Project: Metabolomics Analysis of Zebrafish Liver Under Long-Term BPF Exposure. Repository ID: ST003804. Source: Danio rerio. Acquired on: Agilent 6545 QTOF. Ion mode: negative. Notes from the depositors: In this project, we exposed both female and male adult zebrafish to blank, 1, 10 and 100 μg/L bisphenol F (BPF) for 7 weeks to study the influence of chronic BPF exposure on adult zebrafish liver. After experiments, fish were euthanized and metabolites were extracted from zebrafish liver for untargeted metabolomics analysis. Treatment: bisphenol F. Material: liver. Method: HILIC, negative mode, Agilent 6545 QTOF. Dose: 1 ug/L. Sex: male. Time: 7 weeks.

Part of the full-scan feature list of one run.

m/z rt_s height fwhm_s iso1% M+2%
119.0 19 1.1e4 7 - -
119.0 27 1.2e4 10 - -
171.0 38 6.7e2 16 - -
157.1 38 5.9e2 12 - -
83.0 40 6.8e2 17 - -
311.2 42 8.6e2 9 - -
84.0 43 9.0e2 26 - -
143.1 43 5.6e2 6 - -
173.0 44 2.6e3 17 14 -
77.0 44 9.0e2 29 - -
97.0 46 5.3e2 39 - -
169.1 47 8.2e2 19 - -
154.9 47 5.4e2 14 - -
249.0 48 4.9e4 28 2 -
104.0 48 1.5e3 18 - -
336.9 48 1.1e3 15 - -
95.0 49 1.3e4 29 - -
166.1 49 2.8e3 19 - -
208.9 49 6.8e2 15 - -
89.0 49 6.7e2 17 - -
865.5 54 3.4e5 5 49 14
509.3 54 9.3e4 5 22 4
507.3 54 1.6e3 5 - -
525.3 54 1.5e3 6 28 -
489.3 54 7.9e2 4 - -
473.3 55 6.1e3 7 30 -
325.2 55 4.4e3 7 20 -
265.1 55 3.1e3 7 12 -
339.2 55 2.8e3 6 18 -
590.4 55 1.5e3 6 - -
330.2 55 1.0e3 8 - -
793.6 55 9.4e2 6 54 -
535.3 55 7.4e2 5 - -
284.3 55 6.5e2 6 - -
769.5 55 6.2e2 4 47 -
311.2 56 4.9e3 7 17 -
309.3 56 3.6e3 4 - -
321.2 56 3.2e3 6 14 -
434.2 56 2.5e3 7 23 -
386.2 56 1.9e3 4 27 -
297.2 56 1.7e3 8 21 -
416.3 56 7.8e2 5 - -
115.1 56 6.6e2 36 - -
281.3 57 9.9e4 3 20 -
362.2 57 1.6e4 5 17 -
331.3 57 3.6e3 3 25 -
388.3 57 2.7e3 5 22 -
337.3 57 2.1e3 7 24 -
390.3 57 1.6e3 6 - -
360.2 57 1.3e3 6 - -
655.5 57 1.0e3 4 45 -
591.4 57 1.0e3 7 46 -
524.3 57 9.3e2 7 - -
269.2 57 9.1e2 6 - -
450.2 57 8.0e2 7 - -
408.2 57 7.7e2 7 - -
370.0 57 5.8e2 6 - -
719.5 57 5.8e2 4 - -
327.2 58 6.1e5 5 10 7
301.2 58 6.2e4 7 13 -
303.2 58 3.0e4 6 11 6
885.6 58 2.8e4 5 37 8
834.5 58 1.8e4 5 36 14
883.5 58 1.1e4 5 40 -
499.3 58 8.6e3 6 25 6
253.2 58 4.9e3 3 18 -
806.5 58 4.3e3 6 38 25
605.4 58 3.8e3 5 35 9
349.3 58 3.4e3 6 - -
307.3 58 2.9e3 6 19 17
271.2 58 1.6e3 7 - -
310.3 58 1.4e3 5 - -
832.5 58 1.2e3 5 50 -
907.5 58 1.1e3 5 47 -
229.1 58 1.1e3 6 - -
321.2 58 9.5e2 6 - -
909.5 58 8.5e2 5 - -
299.3 58 7.9e2 9 - -
911.6 58 7.3e2 5 - -
860.5 58 7.0e2 5 - -
355.3 58 6.9e2 6 - -
905.5 58 6.7e2 4 - -
279.2 59 9.5e4 7 14 -
277.2 59 3.7e3 7 14 -
454.2 59 3.4e3 6 25 -
857.5 59 3.0e3 6 50 19
881.5 59 2.7e3 5 46 -
332.2 59 1.8e3 6 - -
267.2 59 1.6e3 7 - -
330.1 59 1.3e3 6 - -
424.2 59 7.5e2 7 - -
855.5 59 5.7e2 8 - -
654.3 59 5.5e2 4 - -
621.4 59 5.4e2 6 - -
378.2 60 1.3e4 5 15 5
429.4 60 8.7e3 6 26 4
513.3 60 1.7e3 9 28 -
555.3 60 1.2e3 6 29 -
231.0 60 1.1e3 4 - -
442.2 60 1.1e3 6 - -
275.2 60 1.0e3 7 - -
372.2 60 8.4e2 7 - -
316.1 60 7.4e2 6 - -
440.2 60 6.7e2 8 - -
697.3 60 6.4e2 4 - -
314.1 60 6.2e2 5 - -
468.2 60 6.2e2 6 - -
374.2 60 5.6e2 6 - -
293.2 61 2.1e4 6 12 -
336.3 61 2.8e3 3 27 -
685.5 61 1.1e3 4 - -
896.6 61 7.9e2 9 77 -
346.2 61 7.8e2 6 - -
657.5 61 7.5e2 7 - -
348.2 61 7.1e2 6 - -
536.5 61 7.1e2 5 - -
311.3 61 7.0e2 9 - -
276.1 61 6.9e2 5 - -
344.2 61 6.1e2 9 - -
283.3 62 4.9e5 7 14 1
515.3 62 1.6e5 7 20 4
403.3 62 1.5e4 6 18 -
329.3 62 1.3e4 5 16 -
790.5 62 1.1e4 7 39 15
762.5 62 1.1e4 6 36 -
374.2 62 8.6e3 7 20 11
357.3 62 6.2e3 6 19 -
764.5 62 5.0e3 7 36 -
788.5 62 4.6e3 7 42 -
786.5 62 2.7e3 7 43 -
360.2 62 2.7e3 7 18 -
766.5 62 1.7e3 7 39 -
687.6 62 1.7e3 5 41 -
746.5 62 1.5e3 8 54 -
241.2 62 1.3e3 8 - -
585.5 62 1.3e3 5 - -
613.5 62 1.3e3 4 - -
611.5 62 1.0e3 5 - -
816.6 62 1.0e3 9 50 -
418.3 62 9.9e2 6 - -
297.2 62 8.7e2 8 - -
639.6 62 6.5e2 4 - -
772.5 62 6.5e2 6 55 -
371.3 62 6.4e2 6 - -
251.2 62 5.4e2 7 - -
255.2 63 9.3e5 6 14 1
375.3 63 2.3e4 6 17 3
938.6 63 1.9e4 7 45 22
227.2 63 1.6e4 7 12 -
960.6 63 8.2e3 8 47 16
390.3 63 1.8e3 6 22 -
659.5 63 1.6e3 5 39 -
736.5 63 1.4e3 6 49 -
922.6 63 1.1e3 8 58 -
266.6 63 9.7e2 11 - -
738.5 63 7.3e2 6 47 -
401.3 63 6.5e2 7 - -
392.2 63 6.5e2 9 - -
373.3 63 6.0e2 7 - -
866.6 64 3.1e5 8 47 14
892.6 64 3.0e4 7 39 -
894.6 64 1.9e4 7 35 11
850.6 64 1.7e4 7 44 -
890.6 64 1.5e4 7 46 -
912.5 64 7.2e3 7 47 12
346.1 64 3.3e3 8 20 -
932.6 64 3.0e3 8 56 -
914.6 64 2.9e3 7 13 -
880.6 64 2.4e3 7 46 -
199.2 64 2.3e3 7 - -
934.6 64 2.2e3 7 39 24
876.6 64 1.9e3 8 46 -
878.6 64 1.8e3 7 52 -
920.6 64 1.5e3 7 55 21
915.6 64 1.2e3 8 84 -
888.5 64 1.2e3 8 52 -
918.6 64 1.0e3 7 45 -
388.2 64 9.9e2 10 - -
874.6 64 9.6e2 7 64 -
906.6 64 7.3e2 8 - -
840.5 65 3.4e4 7 36 25
820.6 65 1.4e4 7 34 8
818.6 65 7.6e3 7 40 -
864.5 65 4.5e3 8 - -
844.6 65 2.5e3 7 41 -
824.5 65 2.0e3 8 40 -
846.6 65 1.7e3 8 43 28
848.6 65 1.2e3 7 36 -
804.6 65 1.2e3 7 53 -
826.6 65 9.8e2 7 41 -
838.5 65 8.0e2 9 52 -
879.5 65 7.0e2 13 - -
802.6 65 5.8e2 8 - -
944.6 65 5.7e2 7 64 -
171.1 66 3.9e3 6 12 -
157.1 67 5.4e3 6 11 -
165.0 67 6.2e2 8 - -
364.2 68 1.5e3 9 - -
143.1 68 1.0e3 9 - -
545.3 68 6.2e2 6 - -
320.2 68 5.3e2 11 - -
332.1 70 2.4e3 7 - -
245.0 70 5.6e2 15 - -
531.3 71 1.1e6 7 28 6
113.0 71 9.2e3 4 - -
529.3 71 5.3e3 7 26 -
763.6 71 2.9e3 8 43 13
69.0 71 1.4e3 5 - -
222.1 71 5.5e2 5 - -
173.0 72 2.8e3 7 - -
498.3 72 2.4e3 6 - -
143.1 72 1.5e3 5 - -
115.1 72 6.4e2 9 - -
185.0 73 1.8e3 7 - -
182.0 73 9.5e2 4 - -
418.2 73 6.6e2 4 - -
426.4 73 6.5e2 4 - -
650.4 74 1.5e4 5 27 5
486.3 74 4.1e3 4 21 -
568.3 74 2.4e3 6 - -
488.4 74 2.2e3 5 26 -
634.4 74 1.1e3 5 - -
424.3 74 1.0e3 4 - -
476.2 74 8.1e2 5 - -
129.1 74 7.7e2 5 - -
481.2 74 6.8e2 8 - -
470.3 74 6.5e2 5 - -
584.4 75 8.7e4 5 18 1
628.3 75 4.0e4 4 24 8
480.3 75 1.2e4 5 18 5
524.3 75 7.9e3 5 27 9
178.1 75 6.6e3 5 - -
460.3 75 5.6e3 4 22 -
610.4 75 4.7e3 5 34 -
129.1 75 3.7e3 5 - -
622.3 75 3.1e3 5 25 -
612.3 75 2.1e3 4 33 -
484.3 75 2.0e3 5 - -
398.3 75 1.9e3 5 - -
253.2 75 1.8e3 5 - -
619.3 75 1.7e3 5 - -
506.3 75 1.6e3 5 - -
437.3 75 1.5e3 5 - -
458.3 75 1.2e3 5 - -
160.1 75 1.1e3 5 - -
144.1 75 1.1e3 5 - -
568.3 75 8.5e2 4 - -
636.3 75 8.4e2 4 - -
444.3 75 7.9e2 4 - -
188.1 75 6.9e2 6 - -
500.3 75 6.6e2 4 - -
352.3 75 6.4e2 30 - -
262.1 75 6.2e2 6 - -
264.1 75 6.0e2 6 - -
290.1 75 6.0e2 7 - -
582.3 76 4.2e4 4 19 -
540.3 76 3.2e4 4 18 -
580.3 76 1.5e4 4 22 -
570.3 76 5.3e3 4 16 -
602.3 76 3.7e3 4 28 -
478.3 76 3.3e3 4 23 -
566.3 76 2.5e3 4 - -
435.2 76 1.7e3 5 - -
547.3 76 1.5e3 4 - -
237.1 76 1.4e3 10 27 -
599.3 76 1.3e3 5 - -
604.3 76 1.1e3 5 - -
597.3 76 7.3e2 4 - -
204.1 76 6.9e2 5 - -
556.3 77 5.2e5 5 22 3
91.0 77 1.2e4 44 5 3
409.2 77 1.1e4 5 17 -
452.3 77 7.7e3 4 23 -
208.1 77 5.3e3 4 - -
103.0 77 4.3e3 4 - -
242.1 77 2.9e3 5 - -
514.3 77 2.4e3 4 - -
554.3 77 2.2e3 4 - -
392.2 77 1.7e3 4 - -
225.2 77 1.4e3 3 - -
115.1 77 1.4e3 3 - -
75.0 77 5.9e2 43 - -
234.1 78 5.7e3 4 - -
123.9 78 9.3e2 25 - -
125.9 78 6.1e2 23 - -
277.1 78 5.9e2 6 - -
173.0 80 2.0e3 8 - -
84.0 80 2.0e3 18 - -
169.1 81 1.1e3 8 - -
171.0 81 8.5e2 14 - -
105.9 84 5.7e2 24 - -
705.3 85 4.0e3 11 33 16
560.9 87 9.5e2 19 - -
337.9 89 5.2e3 35 - -
194.9 94 1.1e3 26 - -
283.3 95 1.4e3 20 19 -
115.1 96 6.0e2 10 - -
121.0 96 5.6e2 74 - -
157.1 97 5.3e2 34 - -
339.9 99 2.0e3 35 - -
136.0 100 6.8e2 9 - -
261.0 101 1.2e3 9 - -
892.6 101 5.4e2 12 - -
894.6 101 5.3e2 10 - -
866.5 102 3.7e3 11 - -
297.2 102 7.6e2 24 - -
820.6 102 5.5e2 11 - -
114.9 103 5.3e3 13 - -
311.2 103 1.5e3 31 - -
101.0 103 7.5e2 12 - -
339.2 103 6.4e2 33 - -
293.2 103 6.3e2 21 - -
199.0 103 6.0e2 12 - -
213.1 103 5.3e2 8 - -
166.1 104 7.7e3 12 8 6
325.2 104 1.2e3 29 24 -
136.0 104 7.1e2 5 - -
553.3 104 5.5e2 9 - -
531.3 105 8.3e4 8 20 4
208.1 105 1.8e3 16 - -
742.4 105 9.7e2 9 40 -
529.3 106 6.4e2 8 - -
238.1 106 5.6e2 14 - -
249.0 107 1.1e5 17 1 -
242.0 107 6.8e3 7 11 -
116.9 107 2.7e3 14 - -
198.0 107 5.2e2 4 - -
113.0 108 1.8e3 14 - -
183.0 108 1.0e3 18 - -
97.0 108 6.0e2 168 - -
582.3 109 6.3e3 4 35 -
628.3 109 3.8e3 5 31 -
237.1 109 3.5e3 5 16 12
650.4 109 1.5e3 4 - -
228.0 109 1.4e3 4 - -
115.0 109 1.1e3 4 - -
87.0 109 6.6e2 6 - -
556.3 110 2.5e5 4 19 2
540.3 110 1.7e4 4 20 -
584.4 110 1.4e4 4 20 -
480.3 110 1.1e4 4 - -
409.2 110 5.5e3 4 - -
547.3 110 5.0e3 4 - -
524.3 110 4.6e3 4 - -
580.3 110 4.5e3 4 30 -
498.3 110 8.5e2 7 - -
622.3 110 6.8e2 4 - -
568.3 110 5.8e2 4 - -
121.0 111 3.1e4 3 - -
144.0 111 1.5e4 4 9 -
452.3 111 1.0e4 4 - -
514.3 111 1.0e4 4 25 -
570.3 111 4.0e3 3 33 -
392.2 111 3.8e3 4 - -
619.3 111 3.5e3 4 - -
599.3 111 3.4e3 4 - -
129.0 111 2.7e3 4 - -
101.1 111 2.5e3 4 - -
160.0 111 2.1e3 4 - -
264.1 111 2.1e3 4 - -
259.0 111 1.4e3 17 - -
568.3 111 1.2e3 4 - -
101.0 111 7.2e2 6 - -
171.1 111 5.3e2 7 - -
89.0 111 5.2e2 4 - -
91.0 112 1.0e4 125 - -
284.7 112 4.1e3 3 - -
117.1 112 4.1e3 4 - -
157.1 112 5.3e2 12 - -
364.2 113 1.2e3 5 - -
224.1 113 1.0e3 4 - -
210.0 113 8.6e2 4 - -
143.1 114 7.8e2 35 - -
134.0 115 1.3e3 8 - -
281.1 115 6.3e2 5 - -
556.4 117 2.0e3 7 38 -
212.0 118 5.3e2 6 - -
177.0 123 6.0e2 10 - -
234.1 124 1.7e4 12 10 4
127.0 124 4.0e3 10 - -
469.2 124 6.5e2 8 - -
145.0 125 3.8e4 10 4 1
498.3 125 6.1e3 10 27 7
408.0 125 2.1e3 13 17 -
83.0 125 1.0e3 10 - -
105.0 125 7.1e2 11 - -
672.3 125 6.7e2 11 39 -
362.2 127 1.0e3 18 - -
228.1 128 1.0e3 13 - -
87.0 128 7.2e2 29 - -
157.1 128 5.8e2 13 - -
111.0 130 2.0e3 10 - -
83.0 133 1.2e3 12 - -
115.1 133 1.0e3 41 - -
111.0 134 3.7e3 8 - -
85.0 134 5.3e2 16 - -
267.0 135 6.4e2 10 - -
210.0 136 1.7e3 9 - -
354.1 136 9.0e2 20 - -
92.0 136 5.6e2 133 - -
